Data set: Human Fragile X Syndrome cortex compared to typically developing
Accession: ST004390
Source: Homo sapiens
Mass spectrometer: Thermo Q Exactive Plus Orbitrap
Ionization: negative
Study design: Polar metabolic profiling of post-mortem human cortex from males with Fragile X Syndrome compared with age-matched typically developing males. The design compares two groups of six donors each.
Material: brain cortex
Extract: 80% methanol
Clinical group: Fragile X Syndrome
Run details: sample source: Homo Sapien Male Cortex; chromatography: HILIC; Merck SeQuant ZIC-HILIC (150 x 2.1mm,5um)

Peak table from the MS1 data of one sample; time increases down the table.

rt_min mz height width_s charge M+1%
4.05 204.066 5.7e4 20 - -
4.05 288.072 4.5e4 23 1 8
4.08 158.045 9.5e4 42 - -
4.08 162.022 7.3e4 30 - -
4.08 312.074 3.8e4 33 - -
4.08 610.792 3.5e4 26 2 83
4.10 161.045 7.2e4 42 - -
4.13 311.071 2.3e5 36 - -
4.13 91.029 9.6e4 7 - -
4.13 268.029 5.2e4 16 - -
4.15 217.028 1.4e5 33 - -
4.15 255.099 8.5e4 26 - -
4.15 96.044 7.6e4 42 - -
4.15 136.990 4.6e4 25 - -
4.15 218.113 3.9e4 16 - -
4.17 267.146 1.0e5 39 - -
4.20 91.029 1.4e5 4 - -
4.20 87.007 1.2e5 17 - -
4.20 150.055 1.0e5 65 - -
4.20 218.114 5.5e4 9 - -
4.20 165.066 3.9e4 26 - -
4.20 249.063 2.9e5 20 1 14
4.22 132.056 3.0e5 9 - -
4.22 258.146 1.9e5 40 1 16
4.22 400.055 1.0e5 41 - -
4.22 207.077 5.4e4 17 - -
4.22 318.167 3.8e4 30 - -
4.25 135.030 9.5e4 14 - -
4.25 218.122 7.4e4 42 - -
4.25 918.986 4.0e4 19 - -
4.25 159.029 3.6e4 22 - -
4.27 145.051 3.8e5 12 - -
4.27 91.029 2.5e5 4 - -
4.27 120.056 2.2e5 10 - -
4.27 121.051 1.9e5 12 - -
4.27 148.051 1.8e5 10 - -
4.27 130.040 1.8e5 13 - -
4.27 160.061 1.7e5 25 - -
4.27 121.040 1.7e5 93 - -
4.27 122.035 1.3e5 10 - -
4.27 144.056 8.9e4 9 - -
4.27 189.077 7.7e4 12 - -
4.27 172.062 7.3e4 12 - -
4.27 174.022 7.2e4 25 - -
4.27 138.066 6.3e4 12 - -
4.27 95.024 6.3e4 10 - -
4.27 184.062 4.6e4 7 - -
4.27 99.019 4.4e4 20 - -
4.27 204.088 3.5e4 9 - -
4.27 127.050 3.4e4 26 - -
4.29 131.035 2.5e5 7 - -
4.29 115.075 2.2e5 14 - -
4.29 134.035 2.0e5 12 - -
4.29 186.077 1.9e5 48 - -
4.29 157.051 1.9e5 12 - -
4.29 171.067 1.8e5 12 - -
4.29 118.040 1.8e5 12 - -
4.29 136.051 1.8e5 10 - -
4.29 133.051 1.7e5 10 - -
4.29 107.024 1.3e5 12 - -
4.29 82.040 1.2e5 12 - -
4.29 146.071 1.1e5 12 - -
4.29 175.062 1.1e5 10 - -
4.29 198.078 1.0e5 10 - -
4.29 124.050 9.6e4 17 - -
4.29 213.089 7.5e4 6 - -
4.29 187.061 7.5e4 30 - -
4.29 225.088 7.0e4 27 - -
4.29 108.055 5.7e4 10 - -
4.29 94.029 5.6e4 45 - -
4.29 96.055 5.6e4 19 - -
4.29 119.024 5.2e4 13 - -
4.29 135.055 5.2e4 10 - -
4.29 139.050 5.0e4 45 - -
4.29 134.071 4.9e4 12 - -
4.29 161.082 4.7e4 9 - -
4.29 237.088 4.3e4 13 - -
4.29 166.061 4.3e4 9 - -
4.29 228.089 4.2e4 6 - -
4.29 119.060 4.0e4 10 - -
4.29 97.039 3.9e4 14 - -
4.29 123.019 3.9e4 12 - -
4.29 162.078 3.8e4 10 - -
4.29 199.097 3.6e4 7 - -
4.29 318.029 3.6e4 31 - -
4.29 215.103 3.5e4 30 - -
4.29 174.066 3.3e4 10 - -
4.29 362.999 3.3e4 25 - -
4.32 191.029 1.0e5 30 - -
4.32 112.039 5.6e4 39 - -
4.32 344.036 4.1e4 20 - -
4.34 143.045 1.2e5 42 - -
4.34 218.114 7.7e4 10 - -
4.34 104.016 4.3e4 17 - -
4.34 330.137 3.4e4 19 - -
4.35 345.083 7.2e4 14 1 20
4.37 121.028 2.6e5 9 - -
4.37 134.007 1.2e5 22 - -
4.39 111.055 1.4e5 32 - -
4.39 211.016 7.4e4 29 - -
4.39 430.127 5.4e4 26 - -
4.39 156.049 5.1e4 24 - -
4.39 401.057 4.8e4 27 - -
4.39 131.090 3.6e4 27 - -
4.39 459.197 3.4e4 38 - -
4.39 230.013 5.7e4 3 - -
4.41 157.051 1.5e5 14 - -
4.41 105.045 1.3e5 14 - -
4.41 177.077 6.4e4 10 - -
4.41 125.035 5.6e4 16 - -
4.41 149.046 5.3e4 14 - -
4.41 332.074 4.6e4 13 - -
4.41 226.089 3.8e4 37 - -
4.41 201.088 3.7e4 16 - -
4.41 249.091 3.5e4 34 - -
4.42 221.093 1.1e5 20 - -
4.44 91.029 2.3e5 9 - -
4.44 459.120 5.1e4 22 - -
4.44 123.019 4.6e4 7 - -
4.44 96.008 4.5e4 27 - -
4.44 138.038 4.0e4 17 - -
4.44 160.051 3.9e4 9 - -
4.44 116.024 3.9e4 10 - -
4.44 108.038 3.6e4 7 - -
4.46 210.088 1.1e5 55 - -
4.46 133.015 1.1e5 24 - -
4.46 236.093 7.7e4 35 - -
4.46 238.108 6.8e4 76 - -
4.49 137.035 3.3e5 20 - -
4.49 166.017 3.0e5 7 - -
4.49 113.054 2.8e5 12 - -
4.49 142.050 2.4e5 10 - -
4.49 488.189 7.0e4 26 - -
4.49 271.048 6.0e4 20 - -
4.49 137.060 4.9e4 78 - -
4.49 183.031 4.0e4 55 - -
4.49 218.088 3.5e4 7 - -
4.51 140.045 4.6e4 16 - -
4.53 144.066 2.9e5 14 - -
4.53 115.075 2.2e5 6 - -
4.53 173.038 7.8e4 14 - -
4.53 160.006 5.8e4 26 - -
4.53 213.124 3.9e4 37 - -
4.56 90.008 2.6e5 148 - -
4.56 121.028 2.6e5 17 - -
4.56 240.085 1.5e5 45 1 16
4.56 321.081 6.9e4 46 - -
4.56 216.045 6.4e4 16 - -
4.58 218.114 9.6e4 10 - -
4.58 112.047 7.8e4 6 - -
4.58 262.067 4.8e4 26 - -
4.61 416.168 1.0e5 70 - -
4.61 155.001 5.9e4 22 - -
4.61 168.049 5.7e4 149 - -
4.61 219.101 5.5e4 42 - -
4.61 112.970 4.4e4 13 - -
4.61 456.236 3.6e4 40 - -
4.63 322.077 2.2e5 49 - -
4.63 129.091 1.8e5 194 - -
4.63 438.218 1.2e5 30 1 21
4.63 445.200 1.2e5 30 1 24
4.63 133.049 1.2e5 24 - -
4.63 292.031 6.3e4 26 - -
4.63 164.057 4.8e4 26 - -
4.63 394.183 6.9e4 17 - -
4.65 251.079 1.6e5 26 - -
4.65 244.100 5.6e4 43 - -
4.65 415.153 3.3e4 25 - -
4.68 144.066 3.5e5 6 - -
4.68 146.081 2.7e5 42 - -
4.68 218.092 9.8e4 45 - -
4.68 214.053 6.9e4 24 - -
4.68 355.046 5.8e4 14 1 8
4.68 211.049 5.6e4 20 - -
4.68 124.006 3.4e4 19 - -
4.68 309.113 3.4e4 48 - -
4.70 173.092 3.2e5 52 - -
4.70 91.029 1.7e5 9 - -
4.70 281.099 1.1e5 35 - -
4.70 107.024 8.6e4 6 - -
4.70 124.050 7.7e4 6 - -
4.70 146.071 5.5e4 6 - -
4.70 231.098 5.5e4 36 - -
4.70 160.051 3.8e4 6 - -
4.72 112.054 1.1e5 20 - -
4.72 77.968 3.6e4 19 - -
4.73 470.159 1.0e5 14 1 26
4.75 144.066 3.4e5 23 - -
4.75 129.018 1.8e5 39 - -
4.75 113.047 1.6e5 23 - -
4.75 164.063 5.0e4 10 - -
4.75 139.006 3.6e4 33 - -
4.75 174.096 3.3e4 11 - -
4.77 126.055 4.9e4 46 - -
4.77 484.156 3.7e4 14 1 19
4.77 166.078 3.6e4 16 - -
4.80 203.001 1.5e5 20 - -
4.80 440.112 5.7e4 16 1 16
4.80 305.037 5.4e4 15 - -
4.82 148.006 1.7e5 26 - -
4.82 169.061 9.9e4 32 - -
4.82 112.039 7.3e4 23 - -
4.82 461.189 3.7e4 25 - -
4.84 91.029 2.1e5 4 - -
4.84 144.029 1.7e5 36 - -
4.84 122.035 8.9e4 14 - -
4.84 447.072 6.0e4 16 1 23
4.84 198.113 5.8e4 23 - -
4.84 113.023 5.3e4 34 - -
4.84 219.044 5.1e4 27 - -
4.84 180.066 3.6e4 19 - -
4.84 96.055 3.6e4 20 - -
4.84 168.066 3.5e4 17 - -
4.87 216.087 3.8e5 37 1 12
4.87 433.104 2.3e5 29 1 18
4.87 265.044 2.1e5 22 - -
4.87 190.017 1.5e5 24 - -
4.87 180.033 1.2e5 44 - -
4.87 430.123 5.8e4 10 - -
4.87 454.150 5.8e4 19 - -
4.87 86.023 5.5e4 20 - -
4.87 100.039 4.9e4 32 - -
4.87 185.118 4.8e4 34 - -
4.87 112.016 4.4e4 19 - -
4.87 96.008 3.9e4 24 - -
4.87 509.114 5.8e4 14 1 22
4.87 392.078 5.7e4 16 1 16
4.87 432.126 5.2e4 16 1 28
4.87 274.112 3.9e4 16 - -
4.89 110.024 1.2e5 19 - -
4.89 280.043 6.7e4 17 - -
4.89 235.076 6.2e4 37 - -
4.89 296.100 5.1e4 24 - -
4.89 213.143 3.5e4 20 - -
4.90 409.145 2.2e5 14 1 11
4.90 489.149 4.0e4 16 - -
4.92 175.062 1.3e5 9 - -
4.92 189.077 1.0e5 10 - -
4.92 200.056 9.1e4 23 - -
4.92 410.088 9.0e4 17 1 17
4.92 173.046 6.8e4 13 - -
4.92 143.053 6.0e4 39 - -
4.92 164.065 5.9e4 10 - -
4.92 434.088 5.8e4 16 - -
4.92 174.077 4.6e4 22 - -
4.92 199.072 4.2e4 24 - -
4.92 413.168 4.1e4 22 1 25
4.92 230.104 3.8e4 4 - -
4.92 461.162 3.7e4 19 - -
4.92 243.100 3.4e4 7 - -
4.92 229.040 3.3e4 16 - -
4.92 494.122 1.6e5 20 - -
4.94 487.132 3.6e5 15 1 22
4.94 120.056 3.0e5 10 - -
4.94 130.040 2.9e5 10 - -
4.94 121.051 2.7e5 10 - -
4.94 131.035 2.7e5 11 - -
4.94 157.051 2.5e5 11 - -
4.94 84.950 2.5e5 16 - -
4.94 118.040 2.4e5 13 - -
4.94 134.035 2.4e5 10 - -
4.94 171.067 2.3e5 17 - -
4.94 148.051 2.1e5 11 - -
4.94 105.045 2.1e5 13 - -
4.94 136.051 1.9e5 10 - -
4.94 163.062 1.8e5 10 - -
4.94 133.051 1.8e5 6 - -
4.94 159.067 1.7e5 10 - -
4.94 123.055 1.6e5 10 - -
4.94 150.066 1.6e5 11 - -
4.94 122.035 1.5e5 6 - -
4.94 186.078 1.5e5 11 - -
4.94 147.066 1.4e5 13 - -
4.94 124.051 1.4e5 10 - -
4.94 144.056 1.3e5 10 - -
4.94 417.162 1.2e5 20 1 20
4.94 108.019 1.2e5 11 - -
4.94 146.071 1.2e5 10 - -
4.94 198.078 1.2e5 11 - -
4.94 81.044 1.1e5 13 - -
4.94 162.067 1.1e5 17 - -
4.94 213.089 9.4e4 10 - -
4.94 110.035 9.4e4 45 - -
4.94 187.062 9.2e4 9 - -
4.94 160.051 8.8e4 9 - -
4.94 163.039 8.2e4 19 - -
4.94 133.040 7.9e4 16 - -
4.94 177.077 7.9e4 9 - -
4.94 114.018 7.7e4 27 - -
4.94 146.035 7.0e4 11 - -
4.94 134.071 6.6e4 10 - -
4.94 125.034 5.9e4 16 - -
4.94 201.077 5.8e4 14 - -
4.94 214.073 5.8e4 6 - -
4.94 161.082 5.6e4 10 - -
4.94 204.088 5.6e4 32 - -
4.94 94.029 5.5e4 19 - -
4.94 434.142 5.5e4 17 1 16
4.94 108.056 5.2e4 9 - -
4.94 99.019 5.1e4 11 - -
4.94 165.077 5.0e4 13 - -
4.94 191.093 4.9e4 6 - -
4.94 228.089 4.9e4 5 - -
4.94 164.082 4.7e4 16 - -
4.94 139.050 4.6e4 24 - -
4.94 103.998 4.4e4 102 - -
4.94 242.104 4.4e4 4 - -
4.94 152.034 4.2e4 16 - -
4.94 97.039 4.1e4 19 - -
4.94 197.031 3.8e4 6 - -
4.94 226.073 3.7e4 6 - -
4.94 424.017 3.6e4 23 - -
4.94 224.094 3.5e4 9 - -
4.94 327.024 2.2e5 14 1 10
4.94 281.036 2.1e5 16 1 13
4.94 410.158 6.7e4 14 1 31
4.96 112.022 2.4e5 23 - -
4.96 170.996 1.7e5 56 - -
4.96 174.040 1.3e5 24 - -
4.96 496.122 1.2e5 18 - -
4.96 84.008 1.2e5 26 - -
4.96 135.044 1.1e5 24 - -
4.96 481.195 9.8e4 22 1 28
4.96 156.066 9.1e4 42 - -
4.96 431.179 7.2e4 23 - -
4.96 569.255 6.2e4 23 1 31
4.96 189.003 5.8e4 26 - -
4.96 555.239 5.6e4 22 1 32
4.96 267.060 4.5e4 21 1 14
4.96 413.132 4.4e4 14 - -
4.96 140.071 4.4e4 78 - -
4.99 460.158 1.4e5 21 - -
4.99 322.092 9.0e4 12 1 17
4.99 401.083 2.0e5 13 1 16
5.01 404.131 3.4e5 19 1 18
5.01 386.121 2.0e5 22 - -
5.01 497.135 1.5e5 14 1 19
5.01 281.055 3.4e4 19 - -
5.04 425.014 9.6e4 26 - -
5.04 387.123 9.0e4 16 - -
5.04 113.034 6.2e4 36 - -
5.04 188.092 5.2e4 30 - -
5.04 423.065 5.1e4 12 - -
5.04 167.034 3.9e4 16 - -
5.04 403.099 3.4e4 13 - -
5.04 340.084 2.6e5 13 - -
5.04 333.094 4.1e4 15 - -
5.06 200.061 1.9e5 21 - -
5.06 447.174 1.1e5 20 1 23
5.06 104.042 1.1e5 29 - -
5.06 281.115 9.3e4 36 - -
5.06 279.068 9.2e4 13 - -
5.06 436.072 5.4e4 13 - -
5.06 300.072 3.3e4 16 - -
5.06 288.090 3.3e4 13 - -
5.08 89.014 2.3e5 4 - -
5.08 437.068 2.0e5 13 - -
5.08 88.995 1.8e5 6 - -
5.08 253.131 1.7e5 37 1 14
5.08 342.083 1.2e5 13 1 28
5.08 136.996 4.0e4 10 - -
5.08 187.072 3.6e4 10 - -
5.09 229.052 4.8e4 15 - -
5.09 559.104 4.6e4 12 1 25
5.11 135.944 4.9e4 24 - -
5.11 153.091 4.5e4 20 - -
5.11 162.957 3.8e4 79 - -
5.11 158.016 3.4e4 7 - -
5.11 304.152 3.4e4 45 - -
5.13 343.095 3.0e5 13 1 21
5.13 342.099 8.4e4 13 - -
5.13 917.982 8.1e4 7 - -
5.13 165.018 3.9e4 7 - -
5.14 439.084 4.8e4 16 1 35
5.15 135.024 2.3e5 9 - -
5.15 315.034 1.5e5 26 1 14
5.15 189.064 1.1e5 7 - -
5.15 381.117 1.1e5 13 1 9
5.15 172.986 8.9e4 26 - -
5.15 96.968 6.1e4 6 - -
5.15 141.091 5.1e4 17 - -
5.15 344.183 4.7e4 24 - -
5.15 154.050 4.6e4 10 - -
5.15 173.117 4.2e4 13 - -
5.16 473.055 4.1e4 24 - -
5.18 89.015 3.4e5 7 - -
5.18 250.039 1.3e5 27 - -
5.18 318.082 9.6e4 23 - -
5.18 331.008 5.3e4 13 - -
5.18 233.191 4.0e4 7 - -
5.18 381.106 3.8e4 10 - -
5.20 279.099 2.7e5 20 - -
5.20 244.130 2.7e5 41 - -
5.20 231.068 9.1e4 37 - -
5.20 154.061 8.8e4 14 - -
5.20 188.048 8.7e4 10 - -
5.20 117.035 7.7e4 21 - -
5.20 89.007 6.5e4 9 - -
5.20 274.141 6.4e4 27 - -
5.20 134.022 5.5e4 10 - -
